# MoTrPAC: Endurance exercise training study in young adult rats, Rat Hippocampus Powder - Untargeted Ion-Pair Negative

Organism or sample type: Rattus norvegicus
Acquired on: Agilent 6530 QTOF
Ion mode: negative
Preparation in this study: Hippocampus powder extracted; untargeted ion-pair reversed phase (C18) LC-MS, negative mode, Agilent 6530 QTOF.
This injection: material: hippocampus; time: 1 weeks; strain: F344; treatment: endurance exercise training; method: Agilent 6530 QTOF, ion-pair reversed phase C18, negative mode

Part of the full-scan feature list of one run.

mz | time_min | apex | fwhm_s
606.086 | 8.60 | 4.1e3 | 14
899.625 | 8.60 | 3.5e3 | 6
1080.137 | 8.60 | 2.9e3 | 11
1182.120 | 8.60 | 2.9e3 | 8
461.996 | 8.60 | 2.4e3 | 14
507.019 | 8.60 | 1.3e3 | 13
54.502 | 8.60 | 1.2e3 | 7
450.041 | 8.62 | 4.7e3 | 16
1100.116 | 8.62 | 3.8e3 | 14
368.038 | 8.62 | 3.5e3 | 14
516.012 | 8.62 | 3.0e3 | 10
1084.648 | 8.62 | 2.9e3 | 6
797.103 | 8.62 | 2.3e3 | 15
1011.311 | 8.62 | 2.0e3 | 12
529.003 | 8.62 | 1.7e3 | 7
1092.129 | 8.62 | 1.5e3 | 11
749.037 | 8.62 | 1.4e3 | 12
586.049 | 8.62 | 1.4e3 | 15
710.116 | 8.62 | 1.3e3 | 7
445.031 | 8.62 | 1.2e3 | 12
532.043 | 8.63 | 4.6e3 | 11
513.037 | 8.63 | 4.0e3 | 10
526.028 | 8.63 | 3.9e3 | 15
1163.105 | 8.63 | 3.3e3 | 7
1106.126 | 8.63 | 2.9e3 | 9
816.045 | 8.63 | 2.5e3 | 10
819.084 | 8.63 | 2.3e3 | 10
942.114 | 8.63 | 1.8e3 | 7
608.031 | 8.63 | 1.8e3 | 11
822.060 | 8.63 | 1.7e3 | 17
1185.092 | 8.63 | 1.6e3 | 8
937.088 | 8.63 | 1.2e3 | 7
1128.111 | 8.63 | 1.0e3 | 7
835.059 | 8.65 | 1.9e3 | 13
915.105 | 8.65 | 1.7e3 | 6
879.037 | 8.65 | 1.7e3 | 6
614.046 | 8.65 | 1.7e3 | 11
568.049 | 8.65 | 1.3e3 | 5
795.064 | 8.65 | 1.2e3 | 14
617.020 | 8.65 | 1.2e3 | 11
1191.102 | 8.65 | 1.2e3 | 8
535.018 | 8.67 | 2.2e3 | 11
560.257 | 8.67 | 1.8e3 | 6
731.092 | 8.67 | 1.3e3 | 9
885.055 | 8.68 | 3.4e3 | 10
970.034 | 8.68 | 1.7e3 | 9
666.320 | 8.68 | 1.3e3 | 6
983.994 | 8.73 | 3.1e3 | 49
130.944 | 8.73 | 2.0e3 | 7
600.988 | 8.73 | 1.7e3 | 11
306.076 | 8.75 | 2.1e3 | 9
853.218 | 8.75 | 1.8e3 | 6
506.157 | 8.77 | 4.9e3 | 6
528.139 | 8.77 | 1.4e3 | 7
875.201 | 8.77 | 1.0e3 | 7
59.015 | 8.78 | 4.5e3 | 8
1036.008 | 8.90 | 3.4e3 | 7
115.004 | 8.90 | 2.9e3 | 8
462.066 | 8.90 | 1.6e3 | 6
484.049 | 8.92 | 1.3e3 | 5
645.333 | 8.93 | 1.5e3 | 7
675.109 | 8.95 | 1.9e3 | 4
710.345 | 8.97 | 1.5e3 | 8
328.047 | 8.97 | 1.4e3 | 5
528.141 | 8.97 | 1.2e3 | 5
577.265 | 8.97 | 1.0e3 | 4
962.180 | 8.98 | 5.0e3 | 6
306.077 | 8.98 | 4.3e3 | 8
1002.173 | 8.98 | 3.6e3 | 4
984.160 | 8.98 | 2.1e3 | 3
671.074 | 8.98 | 1.8e3 | 4
677.091 | 8.98 | 1.4e3 | 5
740.086 | 9.00 | 2.1e3 | 4
871.175 | 9.00 | 1.6e3 | 5
950.192 | 9.00 | 1.4e3 | 7
802.313 | 9.00 | 1.2e3 | 11
996.178 | 9.00 | 1.2e3 | 14
649.094 | 9.02 | 4.7e3 | 13
753.087 | 9.02 | 1.4e3 | 6
1118.307 | 9.02 | 1.2e3 | 4
1101.741 | 9.02 | 1.1e3 | 10
1090.753 | 9.03 | 1.5e3 | 8
652.171 | 9.05 | 4.0e3 | 10
974.205 | 9.05 | 1.6e3 | 14
917.222 | 9.05 | 1.5e3 | 4
928.211 | 9.05 | 1.3e3 | 9
482.103 | 9.05 | 1.2e3 | 9
304.078 | 9.05 | 1.1e3 | 4
844.358 | 9.07 | 3.0e3 | 10
261.073 | 9.08 | 3.2e3 | 7
667.064 | 9.08 | 2.9e3 | 11
601.217 | 9.08 | 2.7e3 | 6
564.289 | 9.08 | 1.3e3 | 5
661.126 | 9.08 | 1.1e3 | 8
1007.239 | 9.10 | 2.6e3 | 7
773.199 | 9.10 | 1.8e3 | 8
1092.249 | 9.10 | 1.7e3 | 8
275.089 | 9.10 | 1.6e3 | 7
939.201 | 9.10 | 1.4e3 | 11
731.103 | 9.10 | 1.3e3 | 11
554.123 | 9.12 | 4.9e3 | 7
395.088 | 9.12 | 1.6e3 | 6
1029.224 | 9.12 | 1.5e3 | 8
1166.275 | 9.12 | 1.2e3 | 5
881.193 | 9.12 | 1.1e3 | 8
947.177 | 9.12 | 1.1e3 | 10
733.049 | 9.12 | 1.0e3 | 14
247.058 | 9.13 | 1.5e3 | 8
984.996 | 9.13 | 1.1e3 | 16
903.174 | 9.13 | 1.1e3 | 7
279.010 | 9.15 | 1.7e3 | 7
1097.251 | 9.15 | 1.3e3 | 5
762.070 | 9.15 | 1.2e3 | 7
1038.022 | 9.17 | 3.7e3 | 7
485.102 | 9.17 | 3.2e3 | 6
397.037 | 9.17 | 1.5e3 | 6
1119.233 | 9.17 | 1.5e3 | 6
734.069 | 9.17 | 1.3e3 | 15
117.020 | 9.18 | 4.3e3 | 7
1148.219 | 9.18 | 2.1e3 | 6
1171.208 | 9.18 | 1.3e3 | 5
564.064 | 9.20 | 1.3e3 | 8
866.144 | 9.22 | 2.8e3 | 6
304.061 | 9.22 | 2.4e3 | 5
844.164 | 9.23 | 4.7e3 | 7
1055.197 | 9.23 | 2.2e3 | 5
146.966 | 9.25 | 4.7e3 | 12
768.127 | 9.25 | 2.1e3 | 5
557.093 | 9.25 | 1.8e3 | 5
601.308 | 9.25 | 1.5e3 | 10
888.126 | 9.25 | 1.5e3 | 5
1079.180 | 9.25 | 1.4e3 | 5
754.369 | 9.25 | 1.0e3 | 8
236.024 | 9.27 | 2.0e3 | 6
718.145 | 9.27 | 1.1e3 | 5
720.099 | 9.28 | 2.8e3 | 4
824.178 | 9.28 | 2.8e3 | 8
868.141 | 9.28 | 2.2e3 | 5
717.123 | 9.28 | 2.1e3 | 5
404.150 | 9.28 | 1.7e3 | 5
795.421 | 9.28 | 1.7e3 | 7
982.182 | 9.28 | 1.5e3 | 6
805.077 | 9.28 | 1.4e3 | 4
960.200 | 9.30 | 2.3e3 | 8
322.045 | 9.30 | 2.2e3 | 5
815.104 | 9.30 | 2.0e3 | 5
783.095 | 9.30 | 1.4e3 | 6
711.105 | 9.30 | 1.3e3 | 6
842.423 | 9.30 | 1.2e3 | 6
689.047 | 9.32 | 4.8e3 | 4
1172.375 | 9.32 | 4.3e3 | 4
798.066 | 9.32 | 2.6e3 | 4
669.032 | 9.32 | 1.8e3 | 4
648.036 | 9.32 | 1.3e3 | 4
951.132 | 9.32 | 1.2e3 | 9
839.449 | 9.32 | 1.1e3 | 9
934.094 | 9.32 | 1.1e3 | 11
1133.354 | 9.33 | 3.3e3 | 4
672.007 | 9.33 | 3.0e3 | 5
1177.197 | 9.33 | 2.4e3 | 9
912.112 | 9.33 | 1.6e3 | 12
663.014 | 9.33 | 1.0e3 | 4
133.015 | 9.35 | 3.6e3 | 4
330.044 | 9.37 | 3.1e3 | 3
1197.046 | 9.37 | 1.7e3 | 10
981.083 | 9.38 | 4.4e3 | 9
778.044 | 9.38 | 2.3e3 | 7
810.169 | 9.38 | 2.0e3 | 5
664.974 | 9.38 | 1.9e3 | 5
1003.072 | 9.38 | 1.7e3 | 5
823.082 | 9.38 | 1.7e3 | 7
1010.071 | 9.38 | 1.2e3 | 5
819.071 | 9.40 | 2.6e3 | 9
953.126 | 9.42 | 1.6e3 | 18
1036.318 | 9.42 | 1.1e3 | 9
535.037 | 9.43 | 4.4e3 | 7
643.116 | 9.43 | 3.1e3 | 7
975.114 | 9.43 | 1.7e3 | 11
1022.112 | 9.45 | 4.2e3 | 13
1016.100 | 9.45 | 2.1e3 | 9
931.160 | 9.45 | 2.1e3 | 5
994.117 | 9.45 | 2.1e3 | 8
732.068 | 9.45 | 1.6e3 | 6
302.099 | 9.47 | 3.8e3 | 7
689.360 | 9.47 | 3.2e3 | 13
580.056 | 9.47 | 2.9e3 | 10
346.056 | 9.47 | 2.9e3 | 15
742.113 | 9.47 | 2.5e3 | 7
782.141 | 9.47 | 2.1e3 | 4
325.072 | 9.47 | 1.4e3 | 4
477.147 | 9.47 | 1.2e3 | 5
499.129 | 9.48 | 2.3e3 | 9
88.041 | 9.48 | 1.3e3 | 15
284.089 | 9.48 | 1.1e3 | 5
1095.043 | 9.52 | 4.0e3 | 14
521.105 | 9.52 | 3.0e3 | 14
759.113 | 9.52 | 1.5e3 | 11
505.060 | 9.52 | 1.3e3 | 7
481.050 | 9.52 | 1.2e3 | 7
546.108 | 9.52 | 1.2e3 | 8
